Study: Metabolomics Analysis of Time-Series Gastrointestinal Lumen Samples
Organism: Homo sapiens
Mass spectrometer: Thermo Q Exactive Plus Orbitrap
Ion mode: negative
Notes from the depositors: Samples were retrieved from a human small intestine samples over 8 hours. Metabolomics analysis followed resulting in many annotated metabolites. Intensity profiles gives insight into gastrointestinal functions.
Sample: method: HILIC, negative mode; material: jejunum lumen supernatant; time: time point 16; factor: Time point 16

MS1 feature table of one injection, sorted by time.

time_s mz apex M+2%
27 89.0227 3.4e5 -
27 112.9839 5.0e5 -
27 98.9374 8.8e4 -
27 85.0026 8.2e4 -
28 144.9217 4.9e5 -
28 84.0074 2.3e5 -
28 134.8929 1.3e5 -
29 94.9233 3.0e5 -
29 144.9217 5.0e5 -
29 112.9839 4.9e5 -
29 102.9551 1.2e5 -
31 116.9191 1.3e5 -
32 101.9320 2.0e5 -
32 134.8929 1.2e5 -
32 98.9374 8.6e4 -
33 84.0074 2.0e5 -
34 144.9217 4.9e5 -
34 89.0227 3.4e5 -
34 65.0129 2.8e5 -
34 134.8929 1.2e5 -
35 84.0074 2.0e5 -
35 112.9839 4.8e5 -
35 98.9374 7.6e4 -
36 101.9320 2.1e5 -
37 132.8661 4.4e5 -
37 84.0074 1.8e5 -
37 121.0277 7.6e4 -
37 98.9375 8.4e4 -
37 102.9551 1.1e5 -
38 75.0071 8.0e4 -
38 89.0227 3.3e5 -
38 112.9839 4.7e5 -
39 84.0074 2.5e5 -
39 96.9584 1.5e5 -
39 134.8929 1.3e5 -
39 144.9217 5.2e5 -
39 89.0227 3.2e5 -
39 75.0071 7.9e4 -
40 84.0074 2.1e5 -
41 112.9839 4.7e5 -
41 132.8661 4.5e5 -
41 94.9234 3.1e5 -
41 101.9320 2.1e5 -
41 119.9452 1.8e5 -
41 102.9551 1.2e5 -
41 85.0027 1.1e5 -
42 75.0071 9.3e4 -
43 144.9217 5.3e5 -
43 112.9839 4.8e5 -
43 132.8661 4.1e5 -
44 116.9195 9.4e4 -
44 98.9374 8.6e4 -
44 89.0227 3.6e5 -
44 102.9551 1.1e5 -
45 116.9268 4.0e5 -
45 84.0074 2.2e5 -
45 96.9584 1.4e5 -
45 134.8929 1.3e5 -
46 98.9374 8.1e4 -
46 134.8929 1.4e5 -
46 112.9839 4.9e5 -
46 132.8661 3.9e5 -
47 84.0074 1.4e5 -
47 132.8661 4.3e5 -
48 102.9551 1.1e5 -
48 141.0190 9.6e4 -
49 118.0029 9.2e4 -
49 132.8661 4.0e5 -
49 102.9551 1.1e5 -
49 298.9416 1.0e5 -
49 98.9375 8.2e4 -
50 94.9234 2.7e5 -
50 90.0081 4.0e5 -
50 144.9217 5.2e5 -
50 96.9584 8.5e4 -
51 102.9551 1.1e5 -
51 87.0018 3.1e5 -
51 100.9444 4.1e5 -
51 84.0074 1.8e5 35
52 489.2756 3.7e5 6
52 96.9584 1.3e5 -
53 89.0227 3.4e5 -
53 102.9551 1.1e5 -
53 254.9957 1.0e5 -
53 132.0186 8.8e4 -
53 297.0060 5.7e5 5
53 203.0004 4.8e5 5
53 132.8661 3.7e5 -
53 271.0271 2.2e5 12
53 208.9747 1.8e5 -
54 112.9839 4.5e5 -
54 230.9955 2.1e5 -
54 206.9954 1.3e5 -
54 192.9797 1.3e5 -
54 193.0487 7.6e4 -
54 301.9966 2.2e5 -
54 89.0227 3.2e5 -
54 94.0030 4.0e5 -
54 240.9800 8.5e4 -
55 261.0062 2.7e5 -
55 295.0267 1.5e5 -
55 140.9843 1.0e5 -
55 353.0321 9.8e4 -
55 98.9540 3.9e5 -
55 92.9263 3.2e5 -
55 134.8933 1.1e5 -
55 61.9867 4.5e5 -
56 144.9217 4.7e5 -
57 297.0060 5.3e5 5
57 218.9954 4.1e5 5
57 217.0161 3.6e5 -
57 311.0581 7.4e4 -
57 215.0005 2.1e5 -
57 423.0010 6.2e5 -
57 116.9268 2.7e5 -
57 329.0321 1.5e5 -
57 163.0381 9.2e4 -
57 221.0113 7.6e4 -
57 275.0218 7.5e4 -
58 206.9954 3.2e5 -
58 93.0077 3.2e5 -
58 437.0528 2.4e5 -
58 313.0374 1.0e5 -
58 261.0062 4.3e5 5
58 323.0215 2.0e5 -
59 245.0111 4.5e5 -
59 89.0228 2.9e5 -
59 306.9904 2.4e5 -
59 215.9958 1.9e5 -
59 125.0225 7.9e4 -
59 244.0272 7.9e4 -
59 218.0113 2.6e5 -
59 357.0270 1.8e5 -
59 339.0528 9.5e4 -
60 285.0061 5.4e5 5
60 259.0269 3.8e5 5
60 421.0581 3.3e5 -
60 309.0424 3.2e5 6
60 79.9557 8.3e4 -
60 109.0276 3.1e5 -
60 228.9799 1.4e5 -
60 271.9859 1.1e5 -
60 189.9841 7.8e4 -
60 257.0113 4.4e5 6
60 393.0631 1.1e5 -
60 194.9589 2.8e5 -
60 163.0244 1.6e5 -
61 65.0129 3.3e5 -
61 350.0688 1.9e5 -
61 203.0694 7.9e4 -
62 351.0163 2.2e5 -
62 116.0237 2.0e5 -
62 65.9969 9.7e4 -
62 311.0218 8.9e4 -
62 104.0237 5.0e5 -
62 289.0010 4.7e5 12
62 151.0382 2.3e5 -
62 265.0706 1.7e5 -
62 130.0393 1.4e5 -
62 155.8639 8.4e4 -
62 118.0393 7.9e4 -
62 244.9749 6.1e5 -
62 216.9797 6.1e5 5
62 298.9853 6.0e5 -
62 218.9954 4.9e5 -
62 132.8661 4.9e5 -
62 144.9217 4.9e5 -
62 340.0843 3.4e5 -
62 459.0947 3.2e5 -
62 191.0332 1.5e5 -
62 232.9748 1.4e5 -
62 107.0233 1.2e5 -
62 239.0585 1.2e5 -
62 164.0449 1.1e5 -
62 337.0009 9.1e4 -
63 585.2701 3.7e5 11
63 91.0284 3.4e5 -
63 246.9905 2.7e5 -
63 303.0166 2.5e5 -
63 230.0115 2.3e5 -
63 299.0216 1.8e5 -
63 221.9014 1.4e5 -
63 239.1276 1.2e5 -
63 331.0478 1.2e5 -
63 278.0116 1.1e5 -
63 303.2315 1.0e5 -
63 336.0168 9.8e4 -
63 240.9799 9.1e4 -
63 295.0268 6.1e5 -
63 377.0683 5.2e5 -
63 356.1158 4.1e5 -
63 215.0005 4.1e5 -
63 324.2165 3.4e5 -
63 325.0373 2.4e5 -
63 269.0114 2.1e5 -
63 121.0390 1.7e5 -
63 233.0110 1.0e5 -
63 421.2249 7.6e4 -
64 274.9856 3.6e5 -
64 457.0428 2.4e5 -
64 84.0074 2.2e5 -
64 205.0165 1.2e5 -
64 381.0267 1.0e5 -
64 329.0322 1.0e5 -
64 241.0163 8.8e4 -
64 364.0480 8.2e4 -
64 254.0117 7.4e4 -
64 277.0010 1.8e5 -
64 66.0081 1.3e5 -
64 321.2091 1.3e5 -
64 338.1958 9.4e4 -
64 224.9696 9.2e4 -
65 206.9954 3.2e5 -
65 345.1076 2.5e5 -
65 263.0219 1.2e5 -
65 227.0006 1.2e5 -
65 135.9692 1.0e5 -
65 275.0219 9.1e4 -
65 309.0061 8.2e4 -
66 423.0739 4.3e5 -
66 150.0542 3.5e5 -
66 134.8932 3.1e5 -
66 126.9032 1.7e5 -
66 93.0328 1.5e5 -
66 317.0321 1.2e5 -
66 136.8899 1.1e5 -
66 315.1339 9.6e4 -
66 283.1078 9.2e4 -
66 373.1028 8.7e4 -
66 285.1232 3.0e5 -
66 258.9906 2.9e5 -
66 136.0386 2.6e5 -
66 215.9958 2.3e5 -
66 211.0961 2.1e5 -
66 229.0968 2.1e5 -
66 267.1127 1.9e5 -
66 289.0375 1.7e5 -
66 204.0650 1.5e5 -
66 379.0112 1.4e5 -
66 192.0650 1.4e5 -
66 78.2791 1.4e5 -
66 376.1132 1.2e5 -
66 503.1109 1.0e5 -
66 169.0126 8.9e4 -
66 133.0516 8.2e4 -
66 224.1641 7.9e4 -
66 414.1290 7.6e4 -
66 134.0342 7.5e4 -
67 127.0383 6.0e5 -
67 202.0732 5.6e5 -
67 150.0543 5.3e5 -
67 144.9217 5.0e5 -
67 287.1024 4.0e5 -
67 243.1126 3.2e5 -
67 349.0944 3.2e5 37
67 392.1082 3.1e5 -
67 134.8929 2.9e5 -
67 369.0269 2.7e5 -
67 101.9320 2.6e5 -
67 269.0113 2.5e5 -
67 242.0116 2.3e5 -
67 301.1180 1.9e5 -
67 82.2778 1.7e5 -
67 254.9957 1.6e5 -
67 331.0114 1.2e5 -
67 160.0386 1.1e5 -
67 98.9374 1.0e5 -
67 288.0864 9.7e4 -
67 373.1189 9.6e4 -
67 82.2794 8.1e4 -
67 137.0784 8.0e4 -
67 135.0672 8.0e4 -
67 68.0125 4.5e5 -
67 153.0176 3.4e5 -
67 262.0736 1.8e5 -
67 595.2673 1.0e5 -
67 183.0282 8.1e4 -
67 295.1536 7.6e4 -
68 222.9359 5.2e5 -
68 289.0010 4.5e5 -
68 138.0179 2.7e5 -
68 159.0546 1.9e5 -
68 109.0390 1.8e5 -
68 293.2109 1.3e5 -
68 209.0440 1.3e5 -
68 339.0163 9.8e4 -
68 121.9113 7.5e4 -
68 291.0862 7.5e4 -
68 388.0955 1.6e5 -
68 372.1004 1.5e5 -
68 95.0234 1.1e5 -
68 151.0382 1.1e5 -
68 122.0342 7.8e4 -
68 73.9689 8.4e4 -
68 346.1113 7.9e4 -
69 287.8348 3.7e5 -
69 158.8993 3.7e5 -
69 138.9388 2.5e5 -
69 357.1076 1.9e5 -
69 155.9048 1.8e5 -
69 416.0904 1.4e5 -
69 200.8795 1.3e5 -
69 229.8595 1.3e5 -
69 106.0393 1.1e5 -
69 327.0971 1.1e5 -
69 182.8729 1.0e5 -
69 144.0437 4.1e5 -
69 591.0793 8.4e4 -
70 261.0062 4.5e5 -
70 274.9856 2.9e5 -
70 246.0065 2.7e5 -
70 65.0129 2.6e5 -
70 242.9956 2.2e5 -
70 331.0479 2.0e5 -
70 162.9807 1.4e5 -
70 118.9908 1.1e5 -
70 427.0322 1.0e5 -
70 341.0321 1.0e5 -
70 230.0115 8.7e4 -
70 186.9022 7.9e4 -
70 112.9839 3.5e5 -
70 287.0218 2.9e5 -
70 155.8724 2.4e5 -
70 303.0167 1.5e5 -
70 157.8704 1.4e5 -
70 305.0323 1.2e5 -
70 155.0697 1.1e5 -
70 168.0398 9.5e4 -
70 121.9114 8.4e4 -
71 233.0112 4.0e5 -
71 190.9640 3.3e5 -
71 293.1746 2.9e5 -
71 171.1010 1.3e5 -
71 116.9268 2.5e5 -
71 306.9906 1.3e5 -
71 410.1261 1.1e5 -
71 385.0214 1.1e5 -
72 373.0218 6.2e5 4
72 245.0113 1.9e5 -
72 338.0690 1.8e5 -
72 202.0164 1.5e5 -
72 140.9844 9.8e4 -
72 325.0373 4.4e5 -
72 364.9955 4.1e5 -
72 283.1076 2.4e5 -
72 275.0219 1.8e5 -
72 392.1159 1.3e5 -
72 311.0219 9.3e4 -
73 211.0961 2.9e5 -
73 270.1699 1.2e5 -
73 107.0234 1.1e5 -
73 195.0647 8.8e4 -
73 309.0061 7.6e4 -
73 277.0704 3.8e5 -
73 113.0226 2.2e5 -
73 213.0138 1.5e5 -
73 331.0115 1.4e5 -
73 127.0132 1.2e5 -
73 441.1201 1.1e5 -
73 375.2402 1.0e5 -
73 239.9959 9.8e4 -
73 246.9905 2.1e5 -
73 167.0333 1.1e5 -
74 209.0839 5.4e5 5
74 116.9268 2.6e5 -
74 274.9856 2.2e5 -
74 357.0271 1.6e5 -
74 167.0697 1.2e5 -
74 313.0374 9.4e4 -
74 267.1590 8.5e4 -
74 213.9801 8.3e4 -
74 315.1353 7.9e4 -
74 92.9263 7.7e4 -
74 367.0112 4.6e5 3
74 353.0322 3.2e5 -
74 242.9956 1.5e5 -
74 369.0270 1.3e5 -
74 495.0584 1.2e5 -
74 96.9584 1.2e5 -
74 197.8064 9.5e4 -
74 513.2144 7.5e4 -
75 340.0811 1.3e5 -
75 153.8669 1.1e5 -
75 242.0117 9.6e4 -
75 422.1262 9.4e4 -
75 195.0283 8.4e4 -
75 197.0077 7.8e4 -
75 312.0534 7.6e4 -
75 355.0479 2.1e5 -
75 185.0440 1.5e5 -
75 345.0271 1.3e5 -
75 162.9012 1.1e5 -
75 249.0756 7.5e4 -
76 261.0063 6.0e5 4
76 313.0011 2.3e5 -
76 176.9847 1.8e5 -
76 258.9906 1.2e5 -
76 171.1010 1.1e5 -
76 366.1001 4.4e5 -
76 303.0167 1.6e5 -
